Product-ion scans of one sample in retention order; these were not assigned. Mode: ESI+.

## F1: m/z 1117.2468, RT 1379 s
# m/z (Th)|rel. int.
981.3046|0.211
995.2943|0.081
1011.1818|0.094
1069.2640|0.496
1070.1433|0.042
1074.9213|0.064
1076.0601|0.090
1082.1356|0.129
1083.2164|1.000
1084.0581|0.059
1085.3328|0.139
1099.8815|0.035
1100.7622|0.090
1101.4482|0.251

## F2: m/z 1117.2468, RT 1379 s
# m/z (Th)|rel. int.
906.1887|0.077
980.0623|0.183
994.3096|0.036
1010.1406|0.041
1028.9476|0.048
1032.6290|0.051
1059.5029|0.043
1067.9681|0.383
1074.9846|0.034
1075.8491|0.053
1082.1295|1.000
1084.1886|0.108
1098.7373|0.037
1100.0974|0.386

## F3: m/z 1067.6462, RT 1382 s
# m/z (Th)|rel. int.
787.3339|0.168
843.3962|0.897
899.4592|1.000
955.5216|0.982
1011.5844|0.165

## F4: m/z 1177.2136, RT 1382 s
# m/z (Th)|rel. int.
559.1863|0.239
613.7067|0.200
773.5242|0.216
774.4469|0.234
777.5163|0.229
851.7523|0.369
1059.8794|0.310
1066.3784|0.204
1070.9703|0.466
1092.7621|1.000
1114.7827|0.188
1144.9816|0.190
1159.7068|0.245
1161.1995|0.370

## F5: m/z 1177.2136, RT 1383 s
# m/z (Th)|rel. int.
843.7733|0.163
865.0643|0.093
1027.3585|0.089
1038.8717|0.116
1070.7683|0.179
1074.9666|0.133
1088.3512|0.092
1091.6090|1.000
1092.2218|0.121
1092.8298|0.726
1118.9342|0.286
1128.1647|0.219
1149.0104|0.088
1159.1578|0.105

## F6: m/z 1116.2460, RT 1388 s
# m/z (Th)|rel. int.
920.1296|0.169
980.0471|0.114
984.4493|0.109
994.0491|0.121
1009.2189|0.193
1010.2590|1.000
1029.0271|0.197
1057.7960|0.135
1068.3126|0.220
1075.0287|0.141
1075.9133|0.122
1082.2316|0.481
1100.1531|0.423
1101.1198|0.119

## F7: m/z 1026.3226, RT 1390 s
# m/z (Th)|rel. int.
237.0843|0.110
681.1914|0.031
755.2786|0.048
976.7541|0.315
977.3693|1.000

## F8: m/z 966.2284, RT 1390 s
# m/z (Th)|rel. int.
147.0662|0.252
149.0454|0.772
221.0852|0.719
225.0437|0.245
239.0959|0.185
281.0522|0.234
299.0628|0.137
341.0191|0.111
400.9860|0.213
460.9531|0.351
475.0052|0.121
534.9721|0.505
594.9393|0.618
668.9579|1.000

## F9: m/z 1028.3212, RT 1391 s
# m/z (Th)|rel. int.
163.0611|0.040
207.0696|0.038
223.0646|0.071
237.0802|1.000
238.0810|0.244
239.0768|0.172
311.0991|0.061
312.0999|0.023

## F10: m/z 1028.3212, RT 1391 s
# m/z (Th)|rel. int.
237.0740|0.095
238.0379|0.028
756.2490|0.023
757.2584|0.032
977.8013|0.121
978.5499|0.662
979.2906|1.000

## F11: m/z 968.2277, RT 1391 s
# m/z (Th)|rel. int.
147.0663|0.335
149.0454|1.000
221.0852|0.799
225.0437|0.281
239.0963|0.226
281.0521|0.213
534.9720|0.223
536.9706|0.373
594.9388|0.248
595.9379|0.234
596.9380|0.562
668.9583|0.287
669.9592|0.321
670.9575|0.975

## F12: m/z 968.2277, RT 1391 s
# m/z (Th)|rel. int.
846.3647|0.024
847.1392|0.071
934.2928|0.163
935.2058|1.000
949.6784|0.037
951.0979|0.831

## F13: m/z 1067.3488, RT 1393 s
# m/z (Th)|rel. int.
759.5424|0.030
787.5903|0.168
955.9621|0.061
956.6925|0.141
1011.7214|0.146
1012.7333|1.000
1016.0778|0.022
1027.4708|0.021
1029.6963|0.043

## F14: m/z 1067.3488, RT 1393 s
# m/z (Th)|rel. int.
955.5543|0.127
1011.5693|1.000

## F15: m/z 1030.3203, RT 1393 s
# m/z (Th)|rel. int.
163.0611|0.040
207.0686|0.043
221.0835|0.022
223.0650|0.058
225.0588|0.025
237.0801|1.000
238.0809|0.399
239.0765|0.384
240.0775|0.067
311.0980|0.047
312.0976|0.020
313.0965|0.037

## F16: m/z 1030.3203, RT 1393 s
# m/z (Th)|rel. int.
237.0336|0.050
238.0729|0.030
239.0414|0.026
979.4716|0.069
980.4628|0.369
981.2934|1.000

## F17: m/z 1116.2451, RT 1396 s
# m/z (Th)|rel. int.
817.1854|0.045
891.2412|0.069
905.0875|0.215
979.1342|0.742
993.1358|0.210
1009.0899|0.062
1028.0062|0.157
1067.1725|1.000
1080.4724|0.072
1081.2079|0.193
1082.0887|0.049
1083.2743|0.388
1098.2401|0.088
1099.2567|0.272

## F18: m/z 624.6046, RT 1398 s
# m/z (Th)|rel. int.
384.3061|0.179
504.2026|0.197
511.2917|0.161
536.0745|0.169
550.2659|0.164
564.1898|0.181
566.2732|0.256
567.2396|0.155
568.3002|0.301
580.2652|0.282
605.9741|0.181
606.5748|1.000
615.3310|0.297
616.0925|0.502

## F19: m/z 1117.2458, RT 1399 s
# m/z (Th)|rel. int.
773.6220|0.159
981.0021|0.999
994.6794|0.109
1033.6979|0.197
1065.1313|0.218
1069.1707|1.000
1074.9509|0.166
1075.9757|0.320
1076.8947|0.107
1082.4175|0.267
1083.3798|0.450
1085.1403|0.740
1100.2842|0.254
1101.2776|0.366

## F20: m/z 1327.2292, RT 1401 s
# m/z (Th)|rel. int.
1101.0822|0.082
1115.0183|0.092
1188.4384|0.343
1189.1438|0.268
1203.1542|0.092
1204.5293|0.275
1205.1899|0.729
1219.0303|0.071
1220.9192|1.000
1221.8151|0.060
1276.2837|0.113
1277.1721|0.833
1292.9933|0.786
1309.9410|0.059

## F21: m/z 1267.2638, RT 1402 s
# m/z (Th)|rel. int.
1041.2832|0.045
1055.1970|0.068
1070.7002|0.040
1129.2537|0.123
1143.2854|0.116
1161.2498|0.060
1208.0203|0.053
1216.0731|0.067
1217.1461|0.637
1218.9620|0.035
1233.0245|1.000
1233.8195|0.063
1249.2775|0.030
1250.7466|0.036

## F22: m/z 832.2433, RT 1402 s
# m/z (Th)|rel. int.
147.0663|0.096
149.0455|0.276
221.0852|0.472
225.0439|0.151
239.0960|0.130
267.0002|0.115
281.0524|0.478
285.0109|0.199
299.0628|0.282
341.0192|0.263
355.0713|1.000
359.0301|0.172
400.9862|0.127
415.0385|0.235

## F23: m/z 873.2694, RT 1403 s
# m/z (Th)|rel. int.
424.6947|0.364
487.3981|0.425
588.6589|0.557
710.6949|0.988
750.7462|0.335
771.6298|0.464
813.9537|0.786
814.7599|0.962
815.6793|0.409
829.9059|0.383
837.7783|0.844
838.6498|1.000
854.8658|0.699
855.6321|0.974

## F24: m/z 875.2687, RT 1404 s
# m/z (Th)|rel. int.
164.0208|0.341
267.1541|0.458
355.0215|0.394
503.2498|0.464
513.2465|0.686
527.3511|0.374
617.3576|0.358
636.5018|0.273
670.9670|0.520
801.3452|0.277
817.6808|0.330
840.5226|1.000
845.5546|0.378
857.7695|0.647

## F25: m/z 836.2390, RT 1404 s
# m/z (Th)|rel. int.
149.0453|0.471
221.0850|0.589
222.0856|0.252
223.0817|0.369
281.0521|0.432
282.0523|0.265
283.0495|0.371
299.0628|0.242
343.0168|0.271
355.0714|0.534
356.0716|0.493
357.0689|1.000
358.0696|0.384
359.0656|0.234

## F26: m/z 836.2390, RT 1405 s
# m/z (Th)|rel. int.
269.0367|0.075
281.0210|0.153
282.0205|0.087
283.0185|0.175
355.0425|0.516
356.0840|0.501
357.0485|1.000
358.0438|0.409
359.0436|0.261
431.0866|0.130
505.0948|0.144
506.1456|0.120
507.1533|0.125
819.3201|0.109

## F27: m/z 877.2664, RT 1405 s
# m/z (Th)|rel. int.
357.1272|0.341
419.8911|0.257
433.3455|0.429
453.4393|0.499
460.9034|0.786
552.2208|0.304
577.4352|0.650
735.0630|0.756
747.5048|0.408
789.9979|1.000
803.7684|0.351
817.2538|0.335
859.2633|0.357
859.9756|0.968

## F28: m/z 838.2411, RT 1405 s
# m/z (Th)|rel. int.
283.0204|0.221
284.0146|0.117
355.0710|0.292
356.0791|0.372
357.0648|1.000
358.0812|0.705
359.0844|0.795
360.0514|0.226
361.0232|0.121
433.0602|0.139
506.1003|0.147
507.1154|0.216
778.6290|0.193
821.2701|0.133

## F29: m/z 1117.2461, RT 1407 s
# m/z (Th)|rel. int.
696.4441|0.171
754.8541|0.170
929.7769|0.154
950.8286|0.193
1012.6019|0.265
1029.9790|0.429
1056.2981|0.348
1058.6188|0.325
1073.3931|0.180
1074.8871|1.000
1075.8497|0.169
1076.8367|0.627
1084.9982|0.170
1100.9869|0.354

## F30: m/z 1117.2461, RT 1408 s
# m/z (Th)|rel. int.
663.6109|0.260
953.8273|0.571
986.8263|0.427
1015.9044|0.333
1028.8622|1.000
1057.6918|0.225
1061.5181|0.187
1074.9087|0.779
1076.7811|0.285
1079.8381|0.212
1082.4791|0.564
1084.5432|0.177
1099.2875|0.881
1100.2683|0.266

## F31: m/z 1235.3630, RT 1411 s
# m/z (Th)|rel. int.
429.0356|0.374
940.0460|0.184
958.9449|0.185
1012.1879|0.240
1044.4764|0.366
1098.0500|0.470
1146.3044|0.376
1151.0786|0.387
1175.8840|0.212
1187.2322|0.686
1201.3594|1.000
1217.9952|0.443
1219.1046|0.859
1228.4110|0.228

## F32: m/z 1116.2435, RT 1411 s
# m/z (Th)|rel. int.
771.7111|0.158
805.8716|0.091
894.0804|0.121
954.0430|0.244
998.8348|0.134
1026.0544|0.141
1028.0876|1.000
1030.9155|0.105
1031.6610|0.110
1055.8315|0.086
1067.8058|0.095
1075.1011|0.122
1080.3269|0.169
1098.2001|0.351

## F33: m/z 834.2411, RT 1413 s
# m/z (Th)|rel. int.
149.0453|0.482
221.0848|0.667
222.0847|0.193
225.0434|0.248
281.0522|0.541
282.0524|0.197
283.0488|0.226
285.0105|0.241
299.0627|0.365
341.0180|0.270
355.0711|1.000
356.0717|0.498
357.0684|0.697
417.0363|0.205

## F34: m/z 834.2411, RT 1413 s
# m/z (Th)|rel. int.
267.0923|0.096
281.0477|0.209
282.1145|0.104
283.0673|0.122
355.0719|1.000
356.0795|0.494
357.0946|0.806
429.1158|0.126
430.2319|0.084
431.0898|0.103
503.1566|0.138
504.1923|0.109
505.1040|0.194
817.3552|0.094

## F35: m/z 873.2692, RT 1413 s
# m/z (Th)|rel. int.
310.2867|0.297
376.0016|0.297
485.5611|0.382
710.6057|0.192
719.4122|0.192
723.2090|0.337
789.1974|0.340
796.0142|0.280
813.6699|1.000
815.3827|0.224
835.7744|0.238
838.5145|0.514
855.4337|0.331
865.7834|0.283

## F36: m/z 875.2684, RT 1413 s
# m/z (Th)|rel. int.
359.1093|0.320
461.5120|0.463
577.5695|0.189
668.8345|0.557
734.7200|0.659
754.3889|0.437
775.6227|0.532
790.3201|0.210
815.6669|0.513
816.6391|0.264
817.5889|0.555
843.0493|0.246
856.5253|0.328
857.5640|1.000

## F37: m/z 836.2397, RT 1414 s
# m/z (Th)|rel. int.
149.0454|0.474
221.0853|0.534
222.0854|0.244
223.0814|0.327
281.0520|0.404
282.0525|0.267
283.0490|0.357
299.0637|0.282
343.0168|0.278
355.0710|0.557
356.0720|0.464
357.0687|1.000
358.0687|0.321
359.0653|0.243

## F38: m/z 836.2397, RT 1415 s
# m/z (Th)|rel. int.
281.0435|0.127
282.0818|0.095
283.1246|0.188
355.0670|0.500
356.1010|0.542
357.0902|1.000
358.0722|0.408
359.0588|0.326
431.1344|0.119
433.1899|0.097
505.1328|0.200
506.1452|0.139
507.1503|0.108
819.1448|0.166

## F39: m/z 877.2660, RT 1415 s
# m/z (Th)|rel. int.
149.0466|0.038
184.0739|1.000
185.0755|0.036
212.8248|0.032
219.1038|0.036
223.0649|0.044
251.0960|0.110
385.6610|0.034
467.0020|0.035
522.0314|0.037
542.3393|0.034
749.9038|0.040
788.8788|0.047
839.6129|0.033

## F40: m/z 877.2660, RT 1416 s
# m/z (Th)|rel. int.
184.0756|0.661
207.0120|0.368
251.1234|1.000
252.1523|0.839
401.1707|0.227
714.6617|0.235
792.3651|0.322
795.7538|0.257
817.7482|0.246
821.9489|0.250
823.7930|0.282
859.7877|0.940
860.8689|0.482
861.6909|0.278

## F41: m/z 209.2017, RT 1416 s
# m/z (Th)|rel. int.
109.0869|0.035
121.1011|0.032
124.1637|0.148
135.1325|0.022
139.0733|0.626
149.0432|0.676
151.0215|0.043
152.1125|0.477
163.1523|0.034
167.1106|0.545
168.0119|0.025
177.0835|0.021
191.0402|1.000

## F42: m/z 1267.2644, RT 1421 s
# m/z (Th)|rel. int.
864.7134|0.159
1128.0204|0.211
1129.2465|0.206
1136.5745|0.179
1143.1796|0.172
1160.2092|0.151
1161.1908|0.527
1179.9519|0.337
1182.9332|0.175
1209.7233|0.234
1217.1573|1.000
1232.1537|0.293
1233.1078|0.810
1250.2744|0.279

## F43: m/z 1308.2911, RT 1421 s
# m/z (Th)|rel. int.
861.7634|0.168
1048.8759|0.147
1087.1174|0.430
1133.0856|0.188
1177.8253|0.277
1182.8962|0.203
1220.1086|0.254
1221.0581|1.000
1224.5345|0.332
1247.2164|0.137
1251.1315|0.422
1275.8694|0.163
1290.9012|0.399
1291.8804|0.254

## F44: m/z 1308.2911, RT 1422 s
# m/z (Th)|rel. int.
1086.2655|0.104
1145.2375|0.119
1146.2573|0.199
1150.6365|0.120
1207.5514|0.123
1216.1816|0.130
1219.2454|0.263
1220.1621|1.000
1222.5587|0.254
1223.3370|0.181
1249.6471|0.121
1251.2577|0.176
1272.9685|0.125
1290.1085|0.186

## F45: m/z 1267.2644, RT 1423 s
# m/z (Th)|rel. int.
1070.2043|0.322
1117.4598|0.232
1128.3323|0.274
1142.1254|0.210
1160.2502|0.506
1178.8490|0.512
1179.8403|0.222
1182.7891|0.243
1215.3131|0.226
1216.2236|0.946
1231.8842|1.000
1232.6571|0.249
1234.9342|0.202
1249.0507|0.383

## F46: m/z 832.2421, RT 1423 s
# m/z (Th)|rel. int.
149.0454|0.278
184.0741|0.105
221.0852|0.461
225.0439|0.154
239.0959|0.131
267.0001|0.115
281.0522|0.504
285.0109|0.184
299.0627|0.277
341.0191|0.256
355.0711|1.000
359.0300|0.163
400.9857|0.133
415.0384|0.236

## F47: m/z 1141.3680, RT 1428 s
# m/z (Th)|rel. int.
597.8295|0.526
792.6688|0.256
808.7620|0.325
849.9203|0.515
850.8409|0.503
860.7606|0.484
877.5253|0.231
1045.7869|0.213
1054.3477|0.907
1057.6622|1.000
1064.6855|0.259
1079.8473|0.379
1082.2665|0.397
1124.0238|0.217

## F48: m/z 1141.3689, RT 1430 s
# m/z (Th)|rel. int.
561.6883|0.287
639.4058|0.215
721.3152|0.479
821.7733|0.367
900.9240|0.539
965.1980|0.279
1029.6196|0.203
1040.3867|0.228
1053.3477|0.342
1056.8591|0.390
1085.8127|0.273
1096.6672|0.365
1106.0022|0.323
1124.2167|1.000

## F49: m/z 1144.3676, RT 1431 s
# m/z (Th)|rel. int.
493.7433|0.484
803.6693|0.347
967.5818|0.502
1002.0895|0.312
1012.6815|0.415
1055.8857|1.000
1057.0402|0.413
1057.6893|0.289
1059.8040|0.677
1084.0312|0.798
1084.8055|0.352
1095.8796|0.373
1114.9143|0.321
1126.4111|0.839

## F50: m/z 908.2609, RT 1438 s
# m/z (Th)|rel. int.
149.0455|0.682
221.0853|1.000
225.0439|0.482
281.0525|0.642
285.0110|0.322
299.0630|0.391
341.0193|0.926
342.0197|0.398
343.0173|0.449
355.0715|0.998
356.0722|0.494
357.0692|0.578
359.0301|0.574
361.0277|0.282

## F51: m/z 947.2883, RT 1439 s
# m/z (Th)|rel. int.
673.5696|0.210
730.8975|0.199
846.7526|0.201
862.6249|0.208
864.4149|0.307
865.8784|0.354
885.8559|0.230
886.8192|0.432
887.6415|0.386
889.6519|0.392
911.6595|0.498
928.9933|0.728
929.8951|1.000
930.7602|0.275

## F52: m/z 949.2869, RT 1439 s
# m/z (Th)|rel. int.
355.1368|0.171
429.0445|0.158
503.2256|0.116
601.4263|0.110
863.8610|0.456
864.9388|0.400
888.9893|0.259
889.7362|0.269
890.7507|0.136
913.0443|0.132
931.1191|0.185
931.8260|1.000
932.9179|0.382
935.0844|0.195

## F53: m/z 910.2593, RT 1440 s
# m/z (Th)|rel. int.
149.0453|0.850
221.0850|1.000
223.0814|0.418
225.0437|0.383
281.0521|0.520
283.0491|0.458
341.0189|0.590
342.0187|0.523
343.0166|0.786
355.0705|0.607
356.0717|0.534
357.0689|0.879
359.0322|0.444
361.0271|0.552

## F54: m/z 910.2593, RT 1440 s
# m/z (Th)|rel. int.
341.0082|0.136
342.0699|0.094
343.0088|0.177
355.0965|0.297
356.0608|0.308
357.1640|0.449
358.0844|0.140
359.0713|0.134
429.1089|0.406
430.0938|0.482
431.1225|1.000
432.0994|0.474
433.0966|0.382
893.3909|0.149

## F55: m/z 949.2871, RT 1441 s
# m/z (Th)|rel. int.
429.1382|0.524
506.5290|0.747
610.3652|0.449
619.7203|0.439
730.1302|0.397
805.5698|0.509
847.1787|0.534
888.5794|0.581
911.9127|0.668
917.7932|0.812
928.6586|0.745
931.6473|0.469
932.7189|0.767
934.9385|1.000

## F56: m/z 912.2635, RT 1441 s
# m/z (Th)|rel. int.
343.0403|0.208
355.0756|0.233
356.0740|0.257
357.0818|0.544
358.0853|0.319
359.0472|0.292
429.0963|0.258
430.1146|0.426
431.1045|1.000
432.0942|0.900
433.0672|0.816
434.0721|0.360
894.2436|0.148
895.2406|0.164

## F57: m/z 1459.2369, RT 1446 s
# m/z (Th)|rel. int.
1235.1350|0.081
1249.2311|0.199
1263.2645|0.057
1322.3589|0.095
1323.1714|0.361
1336.5264|0.328
1337.2399|1.000
1352.4725|0.110
1353.2275|0.317
1411.1104|0.574
1424.5908|0.052
1425.2922|0.153
1427.2159|0.175
1443.2369|0.088

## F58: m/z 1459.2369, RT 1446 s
# m/z (Th)|rel. int.
1234.1147|0.086
1248.1313|0.201
1262.1746|0.059
1321.5161|0.130
1322.1705|0.405
1335.2957|0.236
1336.1523|1.000
1351.4420|0.133
1352.1570|0.312
1410.0288|0.590
1424.3733|0.147
1426.2738|0.180
1441.4608|0.050
1442.3376|0.084

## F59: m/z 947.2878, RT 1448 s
# m/z (Th)|rel. int.
198.2196|0.634
341.8661|0.282
456.3137|0.447
519.3314|0.431
585.1872|0.567
635.5367|0.837
709.6583|0.889
854.9578|0.324
887.7717|0.838
902.4344|0.754
916.6736|0.508
928.5472|0.570
930.7571|1.000
934.4913|0.610

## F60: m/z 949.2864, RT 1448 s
# m/z (Th)|rel. int.
269.2651|0.305
355.0209|0.352
429.0499|0.148
614.7122|0.266
636.3693|0.179
679.4649|0.219
766.9576|0.368
837.5106|0.547
843.7538|0.506
845.6429|0.590
865.3071|0.125
870.8900|0.160
922.8705|1.000
932.2521|0.295

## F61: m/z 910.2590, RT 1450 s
# m/z (Th)|rel. int.
341.0466|0.088
342.0798|0.085
343.1019|0.133
355.1104|0.303
356.0551|0.171
357.0387|0.373
358.0829|0.125
359.1647|0.151
429.0735|0.428
430.0816|0.444
431.1057|1.000
432.0953|0.375
433.1125|0.290
893.4313|0.177

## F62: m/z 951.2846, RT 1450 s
# m/z (Th)|rel. int.
251.2518|1.000
311.2966|0.281
535.0740|0.336
683.4607|0.389
838.6989|0.304
842.5414|0.276
862.9677|0.819
864.0363|0.318
889.9867|0.410
912.9670|0.313
920.8972|0.293
932.9689|0.286
934.0883|0.404
936.9353|0.278

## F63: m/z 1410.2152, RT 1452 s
# m/z (Th)|rel. int.
683.0436|0.102
1027.1195|0.097
1035.0229|0.094
1072.9056|0.168
1144.9474|0.092
1160.4579|0.127
1232.9840|0.094
1248.4254|0.146
1251.8927|0.153
1303.8193|0.225
1322.9733|1.000
1392.5570|0.141
1395.1726|0.188
1410.2253|0.400

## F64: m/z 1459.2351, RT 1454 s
# m/z (Th)|rel. int.
1235.1669|0.122
1249.1483|0.245
1262.9973|0.071
1322.2743|0.079
1323.2368|0.471
1336.4563|0.295
1337.2101|1.000
1352.1707|0.091
1353.1814|0.312
1410.6163|0.195
1411.3087|0.551
1425.2333|0.250
1427.1488|0.141
1443.2091|0.152

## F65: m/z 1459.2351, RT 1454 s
# m/z (Th)|rel. int.
1233.9607|0.124
1247.0795|0.048
1248.0255|0.187
1262.1799|0.040
1320.9996|0.072
1322.0117|0.397
1335.9124|1.000
1350.8890|0.047
1351.9659|0.250
1409.9171|0.519
1423.3928|0.052
1424.1251|0.200
1425.8812|0.192
1442.0404|0.114

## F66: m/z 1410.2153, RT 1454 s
# m/z (Th)|rel. int.
977.7955|0.113
981.8474|0.154
1173.1171|0.137
1173.8776|0.267
1201.9191|0.148
1233.2855|0.272
1248.1542|0.380
1259.8887|0.370
1269.9631|0.410
1295.8112|0.152
1322.1360|1.000
1325.2269|0.245
1361.0935|0.130
1373.9885|0.177

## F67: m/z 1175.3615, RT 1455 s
# m/z (Th)|rel. int.
129.9888|0.062
186.8546|0.056
237.0801|1.000
238.0800|0.253
239.0755|0.111
340.0479|0.056
450.7519|0.066
529.6729|0.057
537.0898|0.060
664.7421|0.061
922.8333|0.059
985.4791|0.058
1133.7692|0.074

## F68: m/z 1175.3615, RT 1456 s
# m/z (Th)|rel. int.
171.9693|0.036
182.1576|0.035
223.0636|0.128
237.0802|1.000
238.0800|0.257
281.0541|0.052
283.0961|0.035
311.1006|0.059
421.3511|0.042
727.1111|0.036
865.1668|0.039
897.0433|0.036

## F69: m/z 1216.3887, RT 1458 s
# m/z (Th)|rel. int.
615.5228|0.424
769.5472|0.477
1012.1599|0.455
1055.0217|0.478
1082.7961|0.481
1087.1333|0.627
1094.9690|0.454
1128.4484|0.365
1132.4481|0.953
1157.1290|0.496
1166.1266|0.516
1167.8507|1.000
1177.8336|0.636
1199.4735|0.690

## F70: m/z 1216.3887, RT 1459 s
# m/z (Th)|rel. int.
509.0766|0.191
863.3478|0.188
932.9523|0.196
964.9371|0.264
1035.7787|0.190
1042.2969|0.214
1054.2811|0.204
1114.5294|0.202
1127.9200|0.506
1159.0220|0.412
1163.2109|0.196
1176.5028|0.215
1198.1342|1.000
1198.8970|0.311

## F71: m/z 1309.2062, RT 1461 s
# m/z (Th)|rel. int.
1100.9850|0.028
1115.2485|0.028
1188.3372|0.032
1189.1956|0.153
1275.6815|0.025
1277.1337|1.000
1293.1056|0.151

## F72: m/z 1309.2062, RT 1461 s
# m/z (Th)|rel. int.
1100.1813|0.030
1114.2068|0.025
1187.2347|0.034
1188.1461|0.187
1274.8130|0.036
1276.1198|1.000
1292.0432|0.156

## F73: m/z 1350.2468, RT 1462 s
# m/z (Th)|rel. int.
932.1968|0.471
963.5256|0.464
1159.3501|0.454
1166.1199|0.439
1218.0289|0.416
1261.1497|0.769
1284.5530|0.471
1288.8689|0.973
1301.9635|0.498
1303.2468|0.591
1307.7787|0.593
1315.7164|0.418
1333.7063|1.000
1334.3706|0.778

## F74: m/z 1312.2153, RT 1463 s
# m/z (Th)|rel. int.
1117.0514|0.023
1189.0695|0.021
1190.1447|0.034
1191.0510|0.167
1278.3147|0.244
1279.1102|1.000
1294.1588|0.045
1295.1154|0.317

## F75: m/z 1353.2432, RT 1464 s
# m/z (Th)|rel. int.
937.9818|0.234
938.9466|0.219
973.1237|0.342
1242.4685|0.348
1252.3322|0.296
1263.3582|0.773
1264.8137|0.553
1267.6598|0.391
1269.0371|0.390
1299.4838|0.407
1305.8721|0.260
1312.2114|0.416
1318.0729|0.544
1335.1996|1.000

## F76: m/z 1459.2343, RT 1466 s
# m/z (Th)|rel. int.
1235.1042|0.120
1248.3888|0.063
1249.2015|0.164
1323.1412|0.332
1336.4756|0.313
1337.2271|1.000
1352.4542|0.190
1353.1978|0.416
1410.6262|0.207
1411.2927|0.330
1424.3035|0.084
1425.2441|0.435
1427.2368|0.149
1443.1461|0.167

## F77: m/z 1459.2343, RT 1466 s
# m/z (Th)|rel. int.
1234.0607|0.105
1248.0865|0.195
1321.1486|0.094
1322.0543|0.283
1335.1730|0.275
1336.0573|1.000
1351.3390|0.098
1352.0507|0.407
1409.2522|0.115
1410.0829|0.377
1423.4467|0.138
1424.1343|0.334
1426.1919|0.112
1442.1262|0.155

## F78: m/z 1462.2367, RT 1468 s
# m/z (Th)|rel. int.
1250.0532|0.109
1251.0887|0.162
1265.1223|0.068
1324.8601|0.427
1337.1649|0.081
1338.1899|0.280
1339.0394|1.000
1353.9739|0.123
1355.0303|0.492
1412.5879|0.252
1413.2291|0.277
1426.9644|0.565
1429.0072|0.120
1445.0498|0.158

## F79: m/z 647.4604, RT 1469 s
# m/z (Th)|rel. int.
147.1178|0.038
189.1650|0.029
291.1162|0.032
347.1795|0.137
348.1826|0.027
385.2316|0.037
386.2355|0.010
403.2422|0.030
441.2946|0.263
442.2978|0.075
479.2742|0.010
591.4004|0.062
592.4036|0.024
647.4625|1.000

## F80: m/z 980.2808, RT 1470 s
# m/z (Th)|rel. int.
147.0662|0.214
149.0454|0.644
207.0332|0.175
221.0852|0.877
225.0438|0.457
239.0959|0.229
281.0523|1.000
285.0109|0.269
299.0627|0.613
341.0190|0.941
355.0712|0.819
359.0300|0.595
415.0383|0.415
429.0903|0.232

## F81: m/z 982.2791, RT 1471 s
# m/z (Th)|rel. int.
149.0454|0.777
221.0850|0.956
225.0437|0.547
281.0523|1.000
282.0525|0.357
285.0106|0.276
299.0628|0.600
341.0190|0.782
342.0196|0.365
343.0168|0.308
355.0712|0.711
356.0716|0.314
359.0301|0.491
415.0385|0.344

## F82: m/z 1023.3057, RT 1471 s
# m/z (Th)|rel. int.
280.9298|0.205
355.0774|0.370
429.3364|0.580
503.3078|1.000
518.2599|0.639
577.0739|0.195
740.5013|0.488
867.6690|0.164
913.6890|0.288
922.2457|0.953
949.1056|0.585
961.2806|0.198
963.3140|0.893

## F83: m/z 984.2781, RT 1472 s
# m/z (Th)|rel. int.
149.0455|0.956
221.0852|1.000
223.0815|0.396
225.0440|0.522
281.0524|0.805
282.0525|0.436
283.0497|0.529
299.0627|0.556
341.0188|0.588
342.0195|0.389
343.0167|0.591
355.0713|0.491
357.0690|0.513
361.0274|0.401

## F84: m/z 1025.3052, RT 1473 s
# m/z (Th)|rel. int.
281.0925|1.000
428.8873|0.536
508.4611|0.936
533.0637|0.986
581.4978|0.464
634.3798|0.899
693.3574|0.518
824.3876|0.516
875.8362|0.974
940.0145|0.548
962.1888|0.431
963.5245|0.374
967.0295|0.328
1007.6259|0.299

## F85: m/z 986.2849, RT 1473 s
# m/z (Th)|rel. int.
281.0635|0.427
282.0982|0.426
283.0876|0.603
357.1050|0.463
429.1276|0.378
430.1688|0.516
431.1111|1.000
432.1118|0.866
433.0960|0.629
504.1665|0.357
505.1611|0.785
506.1470|0.818
507.1422|0.594
508.1485|0.354

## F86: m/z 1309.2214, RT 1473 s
# m/z (Th)|rel. int.
946.0910|0.022
1025.7645|0.033
1100.6208|0.110
1101.2563|0.035
1115.1536|0.107
1188.2227|0.131
1189.0404|0.459
1203.0120|0.094
1221.9005|0.024
1276.4231|0.259
1277.1970|1.000
1291.1827|0.026
1292.5568|0.214
1293.2222|0.843

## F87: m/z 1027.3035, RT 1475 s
# m/z (Th)|rel. int.
281.0196|0.877
341.0262|0.652
355.0750|1.000
356.1233|0.737
414.4223|0.242
429.0996|0.690
430.0764|0.345
503.2783|0.444
938.9833|0.412
967.6393|0.364
971.5932|0.345
997.8956|0.514
1008.6333|0.353
1009.5477|0.332

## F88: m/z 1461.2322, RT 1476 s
# m/z (Th)|rel. int.
1250.0668|0.165
1264.1077|0.193
1323.0814|0.078
1324.0612|0.194
1337.2487|0.334
1338.0947|1.000
1353.3143|0.114
1354.1138|0.293
1411.3971|0.073
1412.1768|0.224
1425.1283|0.092
1426.0892|0.635
1428.2358|0.156
1444.0303|0.173

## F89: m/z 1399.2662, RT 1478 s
# m/z (Th)|rel. int.
1100.9806|0.051
1175.0364|0.054
1188.9076|0.172
1263.0055|0.173
1275.1631|0.048
1276.9436|1.000
1277.8662|0.030
1292.8456|0.275
1350.0549|0.026
1351.0729|0.219
1365.0432|0.223
1366.3218|0.027
1367.1703|0.074
1382.8723|0.076

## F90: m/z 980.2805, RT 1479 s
# m/z (Th)|rel. int.
147.0663|0.226
149.0454|0.668
207.0332|0.181
221.0851|0.896
225.0437|0.484
239.0958|0.245
281.0522|1.000
285.0108|0.270
299.0627|0.651
341.0190|0.967
355.0712|0.883
359.0299|0.577
415.0383|0.412
429.0904|0.243

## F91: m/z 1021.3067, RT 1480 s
# m/z (Th)|rel. int.
641.7426|0.948
664.7064|1.000
692.7448|0.705
720.8961|0.564
771.5591|0.818
871.5776|0.775
915.5897|0.394
975.1216|0.412
984.7075|0.548
986.1848|0.466
1002.7950|0.468
1004.6887|0.590
1008.5494|0.359
1013.3364|0.856

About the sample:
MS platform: LTQ Velos ETD
Run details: method: lipidomics LC-MS/MS positive mode; run type: pooled QC
Data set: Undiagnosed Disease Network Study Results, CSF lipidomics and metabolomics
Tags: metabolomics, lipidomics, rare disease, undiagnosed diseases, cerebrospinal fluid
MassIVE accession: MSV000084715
